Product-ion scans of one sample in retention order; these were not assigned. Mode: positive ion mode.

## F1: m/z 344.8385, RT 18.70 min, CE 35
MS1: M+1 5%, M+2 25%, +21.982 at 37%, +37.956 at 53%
176.8751 100
160.9010 88
144.9273 5
154.0557 2

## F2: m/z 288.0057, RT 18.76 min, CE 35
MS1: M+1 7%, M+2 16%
243.9812 100
91.2861 33
198.9222 27
60.2431 23
177.3137 22
146.5246 22
118.6598 21
126.5822 21
59.5508 21
133.7461 20
119.2746 20
59.2250 19
82.5441 19
61.7126 19
60.1957 18

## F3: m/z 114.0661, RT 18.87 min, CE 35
114.0665 100
88.1167 10

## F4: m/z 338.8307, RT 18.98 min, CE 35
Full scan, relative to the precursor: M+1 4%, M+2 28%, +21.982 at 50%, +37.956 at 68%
176.8750 100
94.9299 5
176.8497 2
176.9366 2

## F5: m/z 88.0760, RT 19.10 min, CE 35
72.0813 100
73.0847 34
50.8441 17
81.1177 17

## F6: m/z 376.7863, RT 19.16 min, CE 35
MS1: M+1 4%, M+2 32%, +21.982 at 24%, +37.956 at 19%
176.8750 100
176.9370 2

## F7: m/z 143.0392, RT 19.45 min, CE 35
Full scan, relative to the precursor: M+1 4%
120.0236 100
97.0078 14
102.0134 4

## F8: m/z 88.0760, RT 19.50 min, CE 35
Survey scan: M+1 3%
72.0814 100
73.0848 25
54.0184 15
51.9473 12

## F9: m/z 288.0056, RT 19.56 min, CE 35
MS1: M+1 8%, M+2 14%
243.9815 100
119.0861 48
127.9178 31
126.1851 30
57.3932 29
66.2479 28
81.2397 27

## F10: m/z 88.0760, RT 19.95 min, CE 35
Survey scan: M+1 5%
72.0813 100
73.0847 29
66.3857 17
76.5599 16
60.7604 14

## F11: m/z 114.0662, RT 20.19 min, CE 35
114.0662 100
86.0605 10
73.9208 9

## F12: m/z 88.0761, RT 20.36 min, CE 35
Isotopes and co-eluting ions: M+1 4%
72.0813 100
73.0848 15
58.0657 12

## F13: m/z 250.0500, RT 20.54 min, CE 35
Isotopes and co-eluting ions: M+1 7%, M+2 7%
160.9669 100
250.0526 64
187.9053 23
93.8772 19

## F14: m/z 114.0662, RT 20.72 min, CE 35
114.0663 100
91.2860 15
69.6666 13
86.0719 12
77.6202 10
76.4254 10
104.6293 10
57.1410 9
52.6922 9
50.2109 9
52.3907 8

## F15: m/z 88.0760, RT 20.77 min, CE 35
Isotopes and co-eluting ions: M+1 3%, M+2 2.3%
72.0813 100
77.5651 21
72.0659 18
81.4589 17
55.7990 15

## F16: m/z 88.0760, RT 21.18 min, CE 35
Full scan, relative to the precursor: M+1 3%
72.0813 100
86.4353 17
56.8684 16

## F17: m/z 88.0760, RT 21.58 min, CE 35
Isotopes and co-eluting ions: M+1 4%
72.0814 100
55.0480 25
63.6308 21
70.1932 18

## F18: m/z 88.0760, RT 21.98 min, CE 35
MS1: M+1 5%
72.0813 100
78.4711 19
77.4792 18
66.2727 17
69.0919 14
50.5538 13

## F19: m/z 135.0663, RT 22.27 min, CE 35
93.8567 100
103.1005 98
101.9460 91
81.9940 90

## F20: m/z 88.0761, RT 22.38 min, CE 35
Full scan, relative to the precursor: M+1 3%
72.0815 100
57.1140 19
70.0662 16
56.8229 15

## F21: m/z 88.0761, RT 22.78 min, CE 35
72.0814 100
73.0846 15
65.8005 14
63.4380 12
73.6762 12

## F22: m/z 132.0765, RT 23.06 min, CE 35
132.0770 100
86.0971 66
90.0555 54
86.0606 27
119.9726 20

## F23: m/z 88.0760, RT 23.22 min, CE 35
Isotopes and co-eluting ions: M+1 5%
72.0813 100
84.1700 15
66.5870 12

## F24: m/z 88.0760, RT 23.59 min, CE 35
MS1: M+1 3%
72.0814 100
71.5134 19
65.9208 16
73.9636 14
51.8023 14

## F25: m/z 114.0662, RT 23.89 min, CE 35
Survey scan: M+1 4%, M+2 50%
114.0662 100
65.0925 5

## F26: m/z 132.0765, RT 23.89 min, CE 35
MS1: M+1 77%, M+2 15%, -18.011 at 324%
132.0772 100
90.0555 99
86.0969 65
86.0605 38
71.0633 31
122.8941 31
52.9540 30

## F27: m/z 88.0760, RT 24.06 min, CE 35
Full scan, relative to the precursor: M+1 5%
72.0813 100
85.1594 13
60.4019 12
68.1495 12
66.8324 12

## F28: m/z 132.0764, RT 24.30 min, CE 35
86.0970 100
90.0555 68
132.0767 67
86.0606 52
114.9904 43
65.0559 37

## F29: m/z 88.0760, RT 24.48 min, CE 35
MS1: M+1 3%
72.0814 100
80.1290 15
76.1772 14
62.0712 12
51.1415 10

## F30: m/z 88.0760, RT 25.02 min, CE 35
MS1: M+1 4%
72.0813 100
76.2721 15
74.6536 14
81.2564 13
69.3685 13
61.1417 13

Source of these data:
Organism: Mus musculus
Instrument: Thermo Q Exactive Orbitrap
Study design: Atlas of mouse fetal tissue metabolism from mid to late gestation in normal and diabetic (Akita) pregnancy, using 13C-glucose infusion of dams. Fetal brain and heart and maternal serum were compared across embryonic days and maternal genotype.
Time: embryonic day 15
Material: fetal brain
Health: diabetic pregnancy (hyperglycemic)
Genotype: Akita diabetic dam
Treatment: 13C-glucose infusion of dam for 3 hours
Data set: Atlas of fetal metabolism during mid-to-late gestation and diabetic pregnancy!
